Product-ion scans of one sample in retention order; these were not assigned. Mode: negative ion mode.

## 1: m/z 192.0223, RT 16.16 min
{"ms2": [[192.023,17],[128.091,15],[122.036,12],[122.015,32],[121.996,55],[121.984,33],[121.967,47],[112.011,100],[111.007,20],[88.011,11],[87.008,21],[78.095,15],[78.085,38],[78.081,18],[78.074,47],[78.069,17],[78.061,40],[78.056,17]]}

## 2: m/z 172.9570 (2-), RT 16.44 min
{"ms2": [[172.957,15],[154.947,100],[122.009,8],[121.998,4],[121.983,10],[121.962,8],[121.952,3],[121.942,3],[111.008,18],[109.639,3],[78.092,3],[78.088,3],[78.080,9],[78.072,4],[78.066,3],[78.061,3],[78.056,6],[76.969,6]]}

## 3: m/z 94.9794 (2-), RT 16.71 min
{"ms2": [[94.980,57],[78.083,3],[78.059,3],[76.969,100]]}

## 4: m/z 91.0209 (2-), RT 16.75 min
{"ms2": [[109.665,3],[109.657,3],[107.564,2],[93.000,100],[91.021,8],[78.091,3],[78.084,6],[78.078,4],[78.070,7],[78.065,3],[78.060,7],[78.054,5],[78.045,3],[75.961,6],[74.990,66],[59.966,14]]}

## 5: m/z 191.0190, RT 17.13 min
{"ms2": [[191.019,16],[173.009,2],[129.018,7],[122.014,3],[122.003,4],[121.989,8],[121.970,4],[111.008,100],[110.986,3],[87.008,33],[85.028,21],[78.093,2],[78.081,5],[78.073,5],[78.068,2],[78.064,4],[78.058,4],[57.034,2]]}

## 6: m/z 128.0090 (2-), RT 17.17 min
{"ms2": [[128.009,87],[122.025,19],[122.016,20],[122.008,55],[121.997,72],[121.979,100],[121.967,31],[121.956,76],[109.813,22],[109.802,23],[78.091,25],[78.085,49],[78.081,34],[78.076,70],[78.067,69],[78.056,73],[78.049,22],[78.044,33]]}

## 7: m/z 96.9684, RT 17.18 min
{"ms2": [[96.968,9],[79.956,3],[78.958,100],[78.093,2],[78.088,4],[78.080,10],[78.075,3],[78.071,6],[78.059,9],[78.054,3],[78.048,5]]}

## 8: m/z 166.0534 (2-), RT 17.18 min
{"ms2": [[166.054,100],[122.028,7],[122.009,18],[121.989,14],[121.979,7],[121.963,19],[121.940,7],[109.298,6],[94.741,6],[79.956,58],[78.093,9],[78.084,13],[78.078,9],[78.073,6],[78.068,8],[78.061,14],[78.055,5],[78.049,10]]}

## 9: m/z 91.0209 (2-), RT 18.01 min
{"ms2": [[109.413,3],[109.404,3],[93.808,2],[93.000,100],[91.021,9],[78.114,2],[78.094,3],[78.086,5],[78.080,9],[78.075,4],[78.071,10],[78.059,10],[78.047,5],[78.040,2],[75.961,5],[74.990,73],[70.064,2],[59.966,16]]}

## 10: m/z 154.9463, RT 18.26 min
{"ms2": [[154.947,100],[122.029,2],[122.011,5],[122.000,3],[121.990,3],[121.980,8],[121.966,4],[121.955,3],[121.941,2],[78.093,3],[78.084,3],[78.078,5],[78.073,3],[78.068,6],[78.061,3],[78.055,2],[78.048,2],[76.969,2]]}

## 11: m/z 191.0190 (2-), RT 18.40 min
{"ms2": [[191.019,14],[129.018,6],[122.013,6],[122.002,15],[121.991,9],[121.980,19],[121.963,18],[121.953,6],[111.008,100],[87.008,32],[85.028,21],[78.091,6],[78.085,6],[78.079,14],[78.074,8],[78.068,14],[78.059,17],[78.046,6]]}

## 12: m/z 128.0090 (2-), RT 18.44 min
{"ms2": [[128.009,83],[122.030,27],[122.011,75],[122.001,33],[121.992,59],[121.980,90],[121.967,57],[121.956,40],[121.942,34],[109.551,28],[109.543,37],[78.095,43],[78.090,24],[78.085,47],[78.079,63],[78.069,100],[78.057,64],[78.049,32]]}

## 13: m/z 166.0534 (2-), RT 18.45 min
{"ms2": [[180.437,5],[166.054,100],[127.321,4],[122.017,8],[122.006,10],[121.997,12],[121.985,17],[121.971,7],[121.954,7],[109.150,5],[79.956,52],[78.097,5],[78.087,9],[78.082,8],[78.077,10],[78.071,13],[78.063,7],[78.055,6]]}

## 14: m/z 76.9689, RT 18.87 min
{"ms2": [[76.969,100],[59.966,5]]}

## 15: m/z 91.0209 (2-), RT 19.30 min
{"ms2": [[109.564,2],[94.981,2],[93.804,2],[93.000,100],[91.021,9],[78.094,3],[78.089,2],[78.080,10],[78.070,7],[78.065,3],[78.061,2],[78.059,8],[78.054,2],[78.047,3],[75.961,5],[74.990,68],[59.966,13]]}

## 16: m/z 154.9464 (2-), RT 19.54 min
{"ms2": [[172.957,10],[154.947,100],[127.828,2],[122.019,3],[122.001,7],[121.991,3],[121.983,6],[121.972,2],[121.960,7],[121.949,3],[121.937,3],[78.090,2],[78.085,3],[78.077,5],[78.067,6],[78.056,7],[78.043,2],[76.969,2]]}

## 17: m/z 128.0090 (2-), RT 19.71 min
{"ms2": [[128.009,75],[122.027,24],[122.007,67],[121.997,33],[121.986,83],[121.974,58],[121.958,100],[121.932,22],[121.886,18],[109.855,28],[109.847,29],[82.837,17],[78.090,28],[78.079,94],[78.068,80],[78.063,30],[78.054,83],[78.046,25]]}

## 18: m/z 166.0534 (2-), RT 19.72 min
{"ms2": [[166.054,100],[127.674,4],[122.026,5],[122.005,14],[121.983,19],[121.971,8],[121.954,10],[121.937,6],[109.464,5],[79.956,48],[78.091,5],[78.081,12],[78.075,4],[78.069,9],[78.063,7],[78.056,12],[78.046,3],[78.041,4]]}

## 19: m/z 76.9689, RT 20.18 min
{"ms2": [[76.969,100],[59.966,4]]}

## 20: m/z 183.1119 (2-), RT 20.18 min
{"ms2": [[183.112,7],[180.570,4],[165.088,4],[138.093,100],[127.414,5],[122.007,7],[121.996,10],[121.977,23],[121.964,7],[121.953,7],[109.234,6],[89.457,3],[78.078,15],[78.072,3],[78.067,19],[78.062,4],[78.060,5],[78.055,15]]}

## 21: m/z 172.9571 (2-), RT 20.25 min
{"ms2": [[172.957,17],[154.947,100],[154.910,2],[131.082,25],[122.002,3],[121.985,3],[121.962,3],[94.979,2],[78.080,3],[78.070,2],[76.969,6]]}

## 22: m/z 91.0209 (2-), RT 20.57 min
{"ms2": [[109.647,2],[109.639,3],[95.034,2],[93.000,100],[91.021,8],[78.090,4],[78.084,3],[78.079,10],[78.073,3],[78.068,11],[78.060,4],[78.055,7],[78.047,3],[75.961,8],[74.990,76],[59.966,12]]}

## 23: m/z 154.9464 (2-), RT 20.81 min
{"ms2": [[172.958,11],[154.947,100],[127.794,2],[122.006,6],[121.996,3],[121.983,9],[121.973,3],[121.955,5],[121.938,2],[109.567,2],[78.083,2],[78.077,4],[78.073,4],[78.066,4],[78.057,6],[78.052,2],[78.043,2],[76.969,2]]}

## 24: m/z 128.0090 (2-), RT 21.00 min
{"ms2": [[128.009,77],[122.021,32],[121.998,100],[121.985,31],[121.974,95],[121.955,96],[109.833,21],[109.824,33],[93.802,21],[78.092,23],[78.087,36],[78.080,32],[78.075,74],[78.068,41],[78.063,39],[78.059,35],[78.054,91],[78.044,30]]}

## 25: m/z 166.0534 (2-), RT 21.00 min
{"ms2": [[166.054,100],[127.660,3],[122.023,5],[121.998,11],[121.984,11],[121.973,8],[121.963,6],[121.953,10],[109.447,5],[109.439,4],[79.956,56],[78.088,4],[78.080,8],[78.075,5],[78.072,3],[78.067,15],[78.057,11],[78.052,5]]}

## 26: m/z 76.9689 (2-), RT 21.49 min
{"ms2": [[94.980,43],[88.157,1],[76.969,100],[59.966,5],[58.539,1],[53.687,1]]}

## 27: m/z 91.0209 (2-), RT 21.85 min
{"ms2": [[109.456,3],[109.448,2],[109.441,2],[93.000,100],[91.021,9],[78.088,3],[78.078,4],[78.073,4],[78.068,6],[78.062,6],[78.054,9],[78.049,2],[78.041,4],[75.961,6],[74.990,74],[73.900,2],[59.966,17]]}

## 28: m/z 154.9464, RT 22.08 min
{"ms2": [[154.947,100],[127.838,2],[127.828,2],[122.022,3],[122.008,2],[121.999,7],[121.984,4],[121.973,6],[121.954,6],[121.934,2],[78.087,3],[78.080,2],[78.075,5],[78.068,5],[78.062,2],[78.052,4],[78.042,2],[78.031,2]]}

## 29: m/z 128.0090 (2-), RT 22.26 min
{"ms2": [[128.009,65],[122.020,21],[121.995,55],[121.981,98],[121.969,52],[121.960,30],[121.950,43],[121.931,32],[121.921,20],[109.527,20],[93.802,24],[78.078,71],[78.073,29],[78.065,100],[78.055,77],[78.050,34],[78.040,32],[78.034,22]]}

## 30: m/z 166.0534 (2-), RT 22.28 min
{"ms2": [[166.054,100],[122.023,4],[122.003,11],[121.991,11],[121.982,11],[121.971,7],[121.956,15],[121.931,3],[109.433,4],[79.956,51],[78.084,5],[78.080,6],[78.074,11],[78.069,6],[78.064,8],[78.056,10],[78.048,4],[78.043,5]]}

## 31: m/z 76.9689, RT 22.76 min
{"ms2": [[76.969,100],[59.966,4],[51.026,1]]}

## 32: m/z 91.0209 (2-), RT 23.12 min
{"ms2": [[109.427,3],[93.000,100],[91.021,9],[78.092,2],[78.087,4],[78.078,10],[78.074,4],[78.070,5],[78.065,6],[78.059,5],[78.053,5],[78.024,2],[75.961,6],[74.990,81],[59.966,17]]}

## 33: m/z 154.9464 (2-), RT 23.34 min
{"ms2": [[172.957,9],[154.947,100],[127.833,2],[127.822,1],[121.997,4],[121.984,6],[121.973,3],[121.963,2],[121.953,4],[121.935,2],[109.594,2],[78.089,3],[78.077,6],[78.072,3],[78.070,3],[78.064,4],[78.054,5],[78.044,2]]}

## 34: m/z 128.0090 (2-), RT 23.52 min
{"ms2": [[128.009,77],[122.026,26],[122.010,47],[121.999,97],[121.984,87],[121.963,67],[121.952,33],[121.940,24],[121.931,40],[109.467,26],[109.459,24],[78.089,41],[78.081,53],[78.076,53],[78.071,22],[78.067,88],[78.056,100],[78.045,39]]}

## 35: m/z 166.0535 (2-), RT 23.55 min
{"ms2": [[181.140,5],[166.054,100],[127.817,4],[127.807,4],[127.797,3],[122.022,5],[122.000,14],[121.977,18],[121.960,15],[79.956,57],[78.089,7],[78.082,4],[78.077,15],[78.066,12],[78.057,12],[78.048,3],[78.043,4],[78.034,3]]}

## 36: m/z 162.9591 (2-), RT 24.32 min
{"ms2": [[184.967,17],[166.956,45],[140.977,20],[127.564,23],[122.966,83],[122.001,56],[121.987,33],[121.977,71],[121.957,48],[121.940,15],[109.369,19],[78.087,23],[78.080,33],[78.072,38],[78.067,50],[78.058,38],[78.049,19],[56.995,100]]}

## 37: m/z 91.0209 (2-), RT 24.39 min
{"ms2": [[109.559,2],[94.971,2],[93.799,2],[93.000,100],[91.021,9],[80.246,2],[78.088,4],[78.080,4],[78.075,7],[78.067,9],[78.060,2],[78.056,7],[78.050,3],[78.045,3],[75.961,4],[74.990,74],[59.966,13]]}

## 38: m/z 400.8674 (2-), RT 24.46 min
{"ms2": [[400.868,100],[312.914,10],[294.904,38],[211.059,21],[188.939,31],[121.995,22],[121.987,8],[121.973,25],[121.956,17],[78.086,9],[78.075,23],[78.070,8],[78.063,15],[78.055,16],[78.049,7],[78.041,8],[59.984,12],[56.995,30]]}

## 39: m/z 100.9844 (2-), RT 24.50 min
{"ms2": [[109.596,19],[109.584,31],[109.551,31],[78.089,53],[78.079,100],[78.068,74],[78.063,59],[78.054,100],[78.050,25],[78.042,35],[78.011,20],[73.485,18],[66.528,18],[65.902,18],[60.992,33],[56.995,67],[51.916,18],[50.693,18]]}

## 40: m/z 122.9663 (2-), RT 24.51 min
{"ms2": [[109.554,48],[109.546,35],[104.641,23],[81.538,22],[78.099,28],[78.090,37],[78.083,74],[78.078,65],[78.071,89],[78.066,100],[78.056,62],[78.051,43],[78.042,42],[71.646,22],[71.618,23],[63.585,24],[59.984,49],[56.994,62]]}

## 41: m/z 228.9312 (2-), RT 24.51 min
{"ms2": [[228.932,8],[213.768,6],[206.950,23],[188.939,100],[162.959,6],[127.514,6],[122.009,7],[121.999,15],[121.981,22],[121.958,15],[109.320,7],[78.079,15],[78.070,10],[78.064,12],[78.052,11],[78.041,6],[59.984,11],[56.995,16]]}

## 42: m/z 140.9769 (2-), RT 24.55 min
{"ms2": [[127.997,18],[127.985,18],[122.025,21],[122.014,23],[121.997,85],[121.987,23],[121.978,100],[121.954,86],[121.931,34],[109.731,18],[109.722,21],[78.088,22],[78.082,48],[78.073,65],[78.064,65],[78.051,63],[78.044,30],[78.040,30]]}

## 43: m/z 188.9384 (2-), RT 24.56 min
{"ms2": [[206.950,21],[188.939,100],[122.002,27],[121.982,24],[121.971,16],[121.957,27],[121.932,9],[109.456,11],[94.878,7],[78.089,8],[78.079,20],[78.074,9],[78.070,17],[78.063,18],[78.056,14],[78.043,11],[59.984,19],[56.995,25]]}

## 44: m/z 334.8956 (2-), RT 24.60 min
{"ms2": [[334.896,100],[312.915,26],[294.904,97],[212.866,8],[206.949,5],[188.939,33],[122.003,12],[121.980,19],[121.965,5],[121.955,11],[78.083,6],[78.077,10],[78.072,6],[78.066,14],[78.059,6],[78.053,7],[59.984,12],[56.995,35]]}

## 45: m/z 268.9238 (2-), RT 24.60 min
{"ms2": [[272.921,7],[268.925,7],[228.932,100],[212.404,5],[206.950,15],[188.939,66],[162.959,4],[121.998,4],[121.991,3],[121.984,5],[121.973,4],[121.955,5],[78.080,5],[78.067,7],[78.058,2],[78.052,3],[59.984,7],[56.995,22]]}

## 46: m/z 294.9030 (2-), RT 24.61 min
{"ms2": [[312.913,10],[294.904,51],[206.950,24],[188.939,100],[162.960,5],[122.000,8],[121.992,3],[121.974,8],[121.962,3],[121.952,6],[109.424,3],[78.090,3],[78.085,4],[78.077,8],[78.068,6],[78.057,7],[59.984,16],[56.995,20]]}

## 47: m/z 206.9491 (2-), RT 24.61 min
{"ms2": [[215.992,38],[127.545,25],[122.010,29],[122.002,62],[121.990,80],[121.972,79],[121.958,45],[121.947,62],[121.934,35],[121.924,28],[109.351,40],[109.343,28],[78.084,44],[78.075,85],[78.069,61],[78.065,65],[78.053,100],[78.041,34]]}

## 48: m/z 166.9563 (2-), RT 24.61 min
{"ms2": [[127.333,23],[122.022,19],[122.002,66],[121.989,24],[121.980,100],[121.963,33],[121.953,33],[121.937,21],[109.175,19],[109.168,27],[94.632,19],[78.091,25],[78.081,42],[78.075,24],[78.070,42],[78.064,40],[78.056,67],[78.044,22]]}

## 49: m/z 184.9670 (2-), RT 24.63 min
{"ms2": [[128.062,28],[122.026,27],[122.010,29],[121.999,83],[121.991,28],[121.983,100],[121.972,34],[121.962,71],[121.951,29],[93.800,21],[78.090,42],[78.082,36],[78.077,66],[78.073,42],[78.068,75],[78.063,31],[78.057,75],[78.046,22]]}

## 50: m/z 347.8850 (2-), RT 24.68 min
{"ms2": [[487.876,8],[400.867,46],[347.888,11],[312.915,16],[294.904,70],[206.950,17],[188.939,100],[122.007,9],[121.995,15],[121.985,8],[121.975,24],[121.960,13],[78.089,8],[78.078,21],[78.067,19],[78.054,20],[59.984,13],[56.995,24]]}

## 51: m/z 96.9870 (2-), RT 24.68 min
{"ms2": [[109.817,8],[109.775,8],[109.768,7],[101.129,5],[98.722,5],[93.804,8],[78.966,14],[78.958,16],[78.091,8],[78.086,7],[78.076,22],[78.065,25],[78.058,13],[78.052,12],[78.044,9],[72.590,5],[71.919,5],[56.995,100]]}

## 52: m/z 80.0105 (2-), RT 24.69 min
{"ms2": [[91.446,16],[86.054,16],[85.158,16],[78.089,45],[78.078,77],[78.068,63],[78.058,18],[78.054,100],[78.045,22],[78.041,39],[72.725,18],[61.177,17],[57.599,19],[54.205,16]]}

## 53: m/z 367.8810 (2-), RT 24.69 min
{"ms2": [[487.901,11],[400.869,57],[367.882,16],[347.886,26],[334.896,40],[294.903,54],[228.932,16],[210.269,27],[206.950,24],[188.939,100],[121.983,31],[121.963,13],[78.076,15],[78.069,19],[78.060,12],[78.054,14],[59.984,14],[56.995,31]]}

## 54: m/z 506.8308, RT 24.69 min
{"ms2": [[506.832,60],[487.922,11],[400.868,100],[294.904,11],[210.265,24],[206.950,11],[188.939,59],[121.999,18],[121.978,24],[121.961,9],[121.950,7],[78.088,9],[78.078,17],[78.067,16],[78.062,6],[78.053,13],[59.984,8],[56.995,35]]}

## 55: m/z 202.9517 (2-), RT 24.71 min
{"ms2": [[206.950,12],[188.939,49],[162.959,100],[122.966,13],[122.008,7],[121.997,10],[121.989,7],[121.977,22],[121.968,6],[121.953,10],[121.945,5],[110.116,5],[78.078,14],[78.068,18],[78.062,6],[78.055,15],[78.050,6],[56.995,19]]}

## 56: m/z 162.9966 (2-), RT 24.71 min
{"ms2": [[184.968,6],[166.957,17],[140.977,20],[122.988,3],[122.967,100],[122.940,3],[122.000,7],[121.978,11],[121.952,6],[109.965,3],[96.987,3],[78.076,7],[78.065,7],[78.057,3],[78.052,4],[60.992,6],[59.984,6],[56.995,88]]}

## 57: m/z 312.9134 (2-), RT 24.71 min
{"ms2": [[294.904,39],[210.735,58],[210.711,26],[188.939,48],[181.489,19],[128.057,19],[122.002,56],[121.992,20],[121.986,23],[121.977,100],[121.958,57],[109.791,25],[109.783,28],[78.086,26],[78.079,46],[78.065,60],[78.056,37],[78.041,21]]}

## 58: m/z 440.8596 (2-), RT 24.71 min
{"ms2": [[440.860,31],[400.868,100],[312.914,4],[294.904,14],[209.784,4],[206.950,7],[188.939,35],[162.959,3],[122.001,3],[121.982,3],[121.956,3],[78.078,3],[78.068,2],[78.055,2],[59.984,7],[56.995,26]]}

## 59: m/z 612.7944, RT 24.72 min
{"ms2": [[612.798,39],[506.832,20],[400.868,40],[209.793,21],[209.768,9],[206.950,23],[188.939,100],[162.960,7],[122.006,8],[121.994,11],[121.976,21],[121.962,7],[121.951,9],[78.080,9],[78.074,10],[78.065,14],[78.053,10],[56.995,22]]}

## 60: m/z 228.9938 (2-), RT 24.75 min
{"ms2": [[206.950,21],[188.939,100],[162.959,6],[121.975,2],[78.077,2],[59.984,10],[56.995,15]]}

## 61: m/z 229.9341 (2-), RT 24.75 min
{"ms2": [[229.935,6],[211.819,8],[207.953,23],[189.942,100],[188.939,13],[121.996,12],[121.976,17],[121.962,6],[121.951,7],[121.936,5],[109.805,5],[78.089,7],[78.079,13],[78.068,8],[78.055,13],[78.043,5],[60.988,7],[56.995,16]]}

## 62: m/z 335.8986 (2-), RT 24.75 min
{"ms2": [[355.191,12],[335.900,100],[313.917,30],[295.907,100],[294.903,11],[189.942,22],[188.939,17],[122.017,14],[122.007,16],[121.991,24],[121.982,34],[121.962,21],[78.083,16],[78.078,20],[78.065,15],[78.055,22],[78.045,12],[56.995,49]]}

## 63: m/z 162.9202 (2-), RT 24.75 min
{"ms2": [[184.967,6],[166.957,20],[140.977,26],[127.598,2],[122.992,3],[122.967,100],[122.005,4],[121.994,3],[121.979,8],[121.959,5],[96.987,3],[78.076,3],[78.072,2],[78.069,4],[78.053,2],[60.992,7],[59.984,7],[56.995,96]]}

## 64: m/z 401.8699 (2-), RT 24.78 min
{"ms2": [[401.872,100],[313.918,9],[295.907,34],[294.903,19],[212.099,13],[206.950,6],[189.942,7],[188.939,17],[122.007,10],[121.997,6],[121.977,22],[121.964,6],[121.954,9],[78.079,16],[78.069,14],[78.056,15],[59.984,8],[56.995,35]]}

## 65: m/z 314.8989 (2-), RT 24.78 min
{"ms2": [[487.923,16],[400.868,56],[294.903,18],[228.931,38],[206.950,28],[188.939,100],[181.429,8],[121.999,21],[121.976,29],[121.959,21],[78.089,12],[78.078,25],[78.067,23],[78.058,12],[78.053,12],[78.044,9],[59.984,13],[56.995,21]]}

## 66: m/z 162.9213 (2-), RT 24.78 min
{"ms2": [[184.967,4],[166.957,19],[140.977,23],[122.988,3],[122.967,100],[122.939,2],[122.007,3],[121.996,2],[121.985,4],[121.974,4],[121.956,5],[96.987,3],[78.076,3],[78.065,4],[78.057,3],[60.992,7],[59.984,6],[56.995,89]]}

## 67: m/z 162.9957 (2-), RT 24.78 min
{"ms2": [[184.967,6],[166.956,15],[140.977,22],[122.995,3],[122.967,100],[122.944,3],[122.000,7],[121.981,9],[121.954,7],[109.540,3],[96.987,3],[78.080,3],[78.074,5],[78.064,4],[78.056,6],[60.992,7],[59.984,6],[56.995,84]]}

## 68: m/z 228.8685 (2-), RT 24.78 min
{"ms2": [[206.950,21],[188.939,100],[188.898,2],[162.959,6],[59.984,11],[56.995,17]]}

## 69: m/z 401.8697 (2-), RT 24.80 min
{"ms2": [[401.871,100],[313.918,13],[295.907,38],[294.905,20],[210.630,19],[189.943,10],[188.938,18],[122.001,16],[121.992,8],[121.975,17],[121.956,15],[78.088,6],[78.080,11],[78.075,7],[78.066,15],[78.055,14],[59.984,9],[56.995,45]]}

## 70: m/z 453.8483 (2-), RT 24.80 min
{"ms2": [[487.942,15],[453.850,69],[400.868,72],[294.905,17],[213.777,21],[206.950,22],[188.939,100],[122.005,21],[121.994,30],[121.983,22],[121.972,24],[121.956,36],[78.077,33],[78.066,26],[78.057,24],[78.051,20],[78.043,15],[56.995,27]]}

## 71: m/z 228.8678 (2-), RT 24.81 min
{"ms2": [[206.950,22],[188.939,100],[162.959,6],[59.984,11],[56.995,16]]}

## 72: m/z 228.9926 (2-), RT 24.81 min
{"ms2": [[206.950,22],[188.939,100],[188.890,2],[162.959,6],[59.984,10],[56.995,15]]}

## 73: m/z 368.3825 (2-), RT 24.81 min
{"ms2": [[401.871,38],[400.868,32],[348.386,35],[334.897,31],[295.907,27],[294.904,29],[211.412,62],[188.939,100],[127.629,26],[122.003,64],[121.983,67],[121.973,29],[121.958,71],[121.933,28],[109.419,29],[78.079,65],[78.068,46],[78.055,67]]}

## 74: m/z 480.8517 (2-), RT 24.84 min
{"ms2": [[487.922,19],[480.854,32],[400.868,100],[294.903,14],[210.005,42],[188.939,55],[122.003,26],[121.988,19],[121.977,29],[121.968,11],[121.957,24],[78.090,15],[78.083,9],[78.077,20],[78.070,24],[78.060,19],[78.054,18],[56.995,19]]}

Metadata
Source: Mus musculus
Acquired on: Thermo Q Exactive HF hybrid Orbitrap
Study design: Mouse pancreatic cancer cells were treated with the glutamine antagonist DON, its pro-drug DRP-104, or vehicle to study effects on cellular metabolism. The design compares treated and vehicle cells by untargeted HILIC LC-MS metabolomics.
Preparation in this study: Cell pellets extracted with 80% methanol plus amino acid standards, bead homogenized, dried, reconstituted in water; ZIC-pHILIC column, Q Exactive HF, polarity switching data-dependent acquisition.
This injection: treatment: vehicle (control); material: cultured cells; chromatography: HILIC; SeQuant ZIC- pHILIC (150 x 2.1mm, 5um); vehicle: Vehicle
Study: Targeting Pancreatic Cancer Metabolic Dependencies through Glutamine Antagonism.
